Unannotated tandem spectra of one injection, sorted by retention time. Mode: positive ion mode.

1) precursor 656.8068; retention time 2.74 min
527.1854 9
581.2426 7
582.2435 10
583.2488 38
637.3037 19
639.3109 100
656.8094 6

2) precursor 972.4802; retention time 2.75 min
581.2443 13
637.3063 100
654.3315 25
972.4813 19

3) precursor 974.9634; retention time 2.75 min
581.2432 19
582.2494 5
637.3061 100
638.3096 25
639.3148 19
640.3133 7
641.3109 4
654.3334 22
655.3378 5
659.2817 66
966.4496 4
974.9579 67

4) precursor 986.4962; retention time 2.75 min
350.2567 4
581.2159 5
581.2444 11
637.3066 100
654.3322 14
659.2765 16
660.2825 10
675.2513 15
682.3611 99
986.4921 28

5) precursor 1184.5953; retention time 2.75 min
397.2014 5
531.2747 100
548.3008 9
637.3061 10
1184.5950 48

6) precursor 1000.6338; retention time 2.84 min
151.0969 39
347.3180 52
364.3445 100
637.3023 7
1000.6348 38

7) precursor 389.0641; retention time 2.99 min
116.9678 24
134.9784 4
195.0357 100
371.0544 23
389.0646 8

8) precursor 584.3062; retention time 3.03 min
159.0804 21
175.0133 7
195.0355 3
231.0800 3
253.1209 4
483.1917 12
539.2585 82
567.4541 4
584.3137 100

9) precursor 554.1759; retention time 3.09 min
207.0337 6
223.0640 26
266.9983 15
281.0501 19
285.0070 5
297.0824 7
355.0694 68
371.1006 100
519.1350 4
537.1498 9
554.1755 17

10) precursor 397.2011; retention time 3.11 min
69.0355 5
101.0610 4
119.0850 100
133.0624 10
149.0209 19
150.0266 8
256.9684 25
263.1401 17
380.2063 21
397.1986 53

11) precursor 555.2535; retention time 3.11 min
73.0485 6
207.0313 6
223.0632 19
224.0649 15
266.9997 10
267.9951 11
281.0512 8
282.0510 8
298.0837 12
299.0641 5
355.0709 25
356.0724 69
371.1029 45
372.1029 100
446.1167 9
538.1577 7

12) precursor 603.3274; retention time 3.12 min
59.0621 5
323.2784 5
379.1049 1
435.1717 20
545.2880 11
603.3348 100

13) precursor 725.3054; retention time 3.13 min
195.0368 100
725.3085 33

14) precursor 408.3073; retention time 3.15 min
81.0190 10
94.0302 4
136.0725 6
149.0233 8
164.1049 6
178.1203 6
192.1370 6
195.1259 7
206.1530 13
220.1729 8
221.1752 65
236.1633 5
248.1609 5
250.1772 100
266.1736 34
362.3066 25
391.2832 8
391.3491 10
406.2929 24
408.3087 92

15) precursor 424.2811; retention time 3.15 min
89.0576 4
96.9939 3
133.0891 5
149.0203 9
177.1085 2
230.2512 4
237.1492 48
239.1483 16
252.1425 10
266.1510 21
323.2220 7
389.3342 4
407.3376 30
422.2752 16
424.2822 100

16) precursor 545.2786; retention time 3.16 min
165.0317 7
183.0423 18
229.0010 29
379.1049 14
435.1711 100
545.2750 45

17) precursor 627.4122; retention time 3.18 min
165.0918 10
166.0946 8
167.0974 7
195.0340 5
219.1738 100
431.3810 7
432.3925 31
433.3958 22
434.3963 43
610.4053 19
610.4293 8

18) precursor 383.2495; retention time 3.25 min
323.2259 100
341.2365 30
383.2534 45

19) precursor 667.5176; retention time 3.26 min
309.2133 14
323.2255 51
327.2197 5
341.2373 16
383.2471 10
607.4973 57
625.5158 9
667.5154 100

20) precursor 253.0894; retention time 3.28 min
59.0631 25
116.9690 51
134.9787 5
195.0361 100
253.0903 13

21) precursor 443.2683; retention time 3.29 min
309.2120 31
323.2264 100
327.2199 10
341.2355 36
383.2500 23
401.2543 4
443.2659 32

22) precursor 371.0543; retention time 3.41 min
59.0639 18
116.9675 26
195.0384 71
227.1221 9
371.0499 100

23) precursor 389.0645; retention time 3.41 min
116.9680 22
195.0355 100
371.0545 22
389.0651 7

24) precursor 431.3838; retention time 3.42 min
95.0859 3
116.9674 10
134.9769 5
161.0367 3
163.1459 5
173.1348 5
181.1623 5
184.0679 2
193.1569 3
195.0353 42
211.1834 3
227.1656 6
228.1979 12
237.0835 51
244.1908 29
244.2569 5
312.3105 5
413.3088 16
431.3816 100

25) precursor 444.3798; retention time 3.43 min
59.0621 79
324.2273 11
444.3799 100

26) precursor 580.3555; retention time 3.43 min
116.9683 9
195.0360 100
563.2850 6

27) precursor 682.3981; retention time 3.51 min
59.0622 5
353.1904 13
525.2257 5
531.2736 5
581.2794 13
637.3411 100
665.3388 16

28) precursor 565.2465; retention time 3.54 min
116.9717 2
195.0325 12
215.1431 5
223.0500 14
241.0592 2
271.2006 4
279.1146 2
310.9926 4
329.0028 5
329.0195 2
336.3300 2
354.8567 2
371.0538 42
377.0947 3
397.0542 3
453.1053 3
453.1212 7
509.1872 33
509.2257 2
565.2468 100

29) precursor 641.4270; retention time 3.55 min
219.1748 100
448.3895 5
581.0342 5
582.3890 7
641.4276 48

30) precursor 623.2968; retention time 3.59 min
59.0624 9
165.0957 3
429.3626 3
545.2803 1
623.2992 100

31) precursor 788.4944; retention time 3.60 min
59.0634 4
125.0015 1
184.0724 12
277.1888 1
605.4608 1
666.2000 2
788.4987 100

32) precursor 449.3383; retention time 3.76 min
59.0639 93
195.0338 5
243.0156 11
255.0002 25
376.2168 10
388.9603 14
431.0053 14
431.3716 14
432.2661 29
449.3344 100

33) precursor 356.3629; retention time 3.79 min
59.0631 100
253.1448 8
298.3062 6
339.3454 6
356.3636 40

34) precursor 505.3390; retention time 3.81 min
59.0633 19
89.0603 1
133.0968 2
195.0377 10
294.9431 1
447.3785 2
496.8918 2
505.3412 100

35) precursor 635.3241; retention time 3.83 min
219.1769 8
223.0530 2
361.0866 3
361.1000 2
467.1315 6
467.1566 3
523.1935 14
579.2623 26
579.2787 4
635.3245 100

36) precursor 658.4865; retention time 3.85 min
133.0650 2
133.0931 2
177.0915 25
221.1181 1
459.2521 4
459.2657 2
459.2769 3
598.2982 1
598.4298 5
641.4911 1
658.4889 100

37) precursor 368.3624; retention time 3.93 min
59.0632 71
101.0593 42
116.9640 5
149.0223 20
159.0991 3
221.0778 19
308.0229 8
310.3109 8
333.2028 20
351.1997 8
351.2390 36
368.3619 100

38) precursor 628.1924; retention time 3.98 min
223.0635 22
266.9989 12
281.0516 15
297.0829 6
341.0182 14
355.0699 84
371.1007 100
429.0887 13
445.1197 26
593.1560 6
611.1705 4
628.1937 52

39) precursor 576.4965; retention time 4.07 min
279.2317 61
447.3477 6
479.0834 8
523.4468 4
541.4590 14
559.4698 100
576.4948 72

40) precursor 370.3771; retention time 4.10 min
59.0626 85
227.1266 4
312.3197 8
317.3070 4
325.2798 4
325.3291 12
335.3237 6
353.2174 4
353.2422 8
353.2705 6
353.3035 4
353.3400 19
370.3766 100

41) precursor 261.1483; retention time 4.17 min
98.9755 100
99.9804 38
116.9887 13
141.0049 14
158.9964 40
159.9962 27
160.0335 13
201.0424 13

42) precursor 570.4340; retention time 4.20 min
133.0639 4
133.0889 2
177.0903 50
371.2041 8
371.2271 5
459.0217 3
489.4607 9
517.4612 5
535.4725 7
553.4777 11
570.4419 100

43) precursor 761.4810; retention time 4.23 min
179.1060 4
184.0731 4
219.1741 80
744.4650 11
761.4827 100

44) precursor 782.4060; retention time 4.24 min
184.0747 14
216.1224 1
723.4871 1
764.5781 1
780.0133 1
782.4149 100

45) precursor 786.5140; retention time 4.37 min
59.0627 9
59.0837 1
184.0735 12
185.0787 1
768.5145 1
768.5477 1
786.5151 100

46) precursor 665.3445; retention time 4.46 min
119.0855 20
133.0633 9
237.1631 19
566.4027 10
665.3424 100

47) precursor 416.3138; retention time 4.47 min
113.0944 11
129.0524 11
135.0809 62
143.1039 6
175.0125 9
191.1434 34
193.1250 34
255.1912 8
287.1626 42
287.1752 15
299.1597 22
315.2267 6
343.2258 67
343.2415 12
381.2568 10
381.2999 31
399.2565 85
399.3383 100
416.3084 21

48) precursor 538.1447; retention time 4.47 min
207.0328 27
223.0645 100
225.0510 11
281.0528 54
297.0685 13
299.0628 27
503.1025 10
521.1161 57
521.1309 12

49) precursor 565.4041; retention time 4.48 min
145.0988 3
173.1339 4
195.0339 11
207.1168 2
209.1382 2
211.1428 3
268.9544 2
283.2056 6
295.2052 4
310.9974 2
329.0070 3
335.2308 2
347.2343 2
359.2408 2
361.2526 10
371.0565 31
419.2925 3
427.2981 8
485.3362 5
547.4005 2
548.3651 2
565.4019 100

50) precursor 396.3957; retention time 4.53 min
59.0630 100
149.0234 20
379.2088 10
396.3925 38

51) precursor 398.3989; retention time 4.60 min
59.0626 32
60.0650 5
95.0864 4
123.1211 4
135.1182 5
303.3066 12
321.3142 19
338.3435 100
339.3456 22
357.3181 7
381.2429 8
398.3979 17

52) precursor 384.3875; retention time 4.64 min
59.0534 10
82.0725 24
137.1412 21
158.1064 22
284.2063 22
288.9271 8
288.9439 23
310.3315 62
321.3141 8
339.3444 61
367.2731 100

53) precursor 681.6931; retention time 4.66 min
344.3521 100
621.3109 6
681.6863 26

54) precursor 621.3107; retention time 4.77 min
215.1438 3
223.0525 10
271.2060 8
279.1150 11
335.1777 12
397.0603 4
433.1534 5
453.1223 18
509.1840 54
565.2465 35
621.3068 100

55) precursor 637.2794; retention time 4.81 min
335.1758 4
509.1878 34
565.2451 16
581.2445 7
621.3123 100

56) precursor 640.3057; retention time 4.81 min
336.1810 4
454.1255 5
455.1288 6
510.1882 17
511.1908 27
566.2507 9
567.2538 26
622.3128 13
623.3147 100

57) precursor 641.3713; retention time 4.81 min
511.1902 12
512.1924 15
567.2536 5
568.2555 15
623.3157 7
624.3187 100

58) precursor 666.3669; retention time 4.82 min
509.1821 11
565.2476 8
621.3102 98
666.3676 100

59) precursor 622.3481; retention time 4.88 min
223.0521 16
224.0551 8
271.2057 7
272.2090 10
279.1146 13
280.1181 10
335.1772 11
336.1806 15
433.1535 4
434.1575 6
453.1225 15
454.1262 25
509.1851 34
510.1890 100
565.2460 12
566.2514 74

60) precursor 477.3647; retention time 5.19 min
59.0624 23
195.0407 5
213.1673 8
215.1407 8
223.0480 21
227.1720 5
243.1750 6
271.2106 20
279.1158 22
305.0341 11
335.1771 57
361.0912 34
417.1576 100
477.3610 17

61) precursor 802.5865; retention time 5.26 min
184.0741 77
608.4639 10
742.5142 4
784.5841 100

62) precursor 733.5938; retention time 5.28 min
184.0732 29
675.5438 100
733.5964 13

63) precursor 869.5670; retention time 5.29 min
184.0731 19
675.5442 100
869.5740 18

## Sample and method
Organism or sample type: Homo sapiens
Study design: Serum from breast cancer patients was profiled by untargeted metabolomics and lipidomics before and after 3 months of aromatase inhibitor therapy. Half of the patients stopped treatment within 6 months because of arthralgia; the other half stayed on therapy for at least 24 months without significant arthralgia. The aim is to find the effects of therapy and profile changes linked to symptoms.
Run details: clinical group: stopped therapy within 6 months due to arthralgia; treatment: before aromatase inhibitor therapy; material: serum; time: baseline; method: positive mode
Data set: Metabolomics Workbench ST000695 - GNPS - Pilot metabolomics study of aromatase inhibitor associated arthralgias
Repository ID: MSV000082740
